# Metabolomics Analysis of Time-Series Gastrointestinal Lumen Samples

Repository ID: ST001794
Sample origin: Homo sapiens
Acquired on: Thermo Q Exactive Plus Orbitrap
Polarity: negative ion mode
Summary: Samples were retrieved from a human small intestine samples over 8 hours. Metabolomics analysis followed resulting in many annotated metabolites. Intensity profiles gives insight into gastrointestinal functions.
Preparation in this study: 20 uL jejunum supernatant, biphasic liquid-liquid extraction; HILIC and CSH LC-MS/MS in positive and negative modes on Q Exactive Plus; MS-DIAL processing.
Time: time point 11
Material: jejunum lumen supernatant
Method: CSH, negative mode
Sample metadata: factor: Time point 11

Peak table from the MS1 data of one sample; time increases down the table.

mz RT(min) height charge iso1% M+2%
213.0890 6.00 1.8e5 - - -
910.0062 6.00 1.7e5 - - -
445.3524 6.00 1.4e5 - - -
450.3133 6.00 1.4e5 - - -
486.8986 6.00 1.2e5 - - -
605.4775 6.00 1.1e5 - - -
507.3724 6.01 2.9e5 - - -
135.0342 6.01 2.5e5 - - -
316.1029 6.01 1.9e5 - - -
449.3108 6.02 5.4e5 - - -
293.1746 6.02 4.6e5 1 14 -
816.6190 6.02 3.2e5 - - -
465.4661 6.02 2.7e5 - - -
298.1289 6.02 2.7e5 - - -
152.6348 6.02 2.5e5 - - -
197.0473 6.02 2.0e5 - - -
634.5505 6.02 1.9e5 - - -
152.6386 6.02 1.5e5 - - -
378.2749 6.03 4.2e5 - - -
593.5245 6.03 3.1e5 1 62 -
624.5193 6.03 2.3e5 - - -
910.5093 6.03 1.9e5 - - -
230.0478 6.03 1.8e5 - - -
146.6238 6.03 1.6e5 - - -
143.1062 6.04 2.9e5 - - -
711.5041 6.04 2.0e5 - - -
284.2667 6.04 1.6e5 - - -
412.9161 6.04 1.1e5 - - -
126.9996 6.04 1.0e6 - - -
199.1693 6.04 1.4e5 - - -
344.1343 6.05 3.2e5 - - -
419.3183 6.05 3.1e5 1 40 -
393.2828 6.05 2.8e5 - - -
912.6371 6.05 1.7e5 - - -
256.0819 6.05 1.4e5 - - -
379.2670 6.05 1.3e5 - - -
359.1523 6.05 1.2e5 - - -
215.0809 6.05 1.1e5 - - -
211.2258 6.06 2.3e5 - - -
121.0279 6.06 1.5e5 - - -
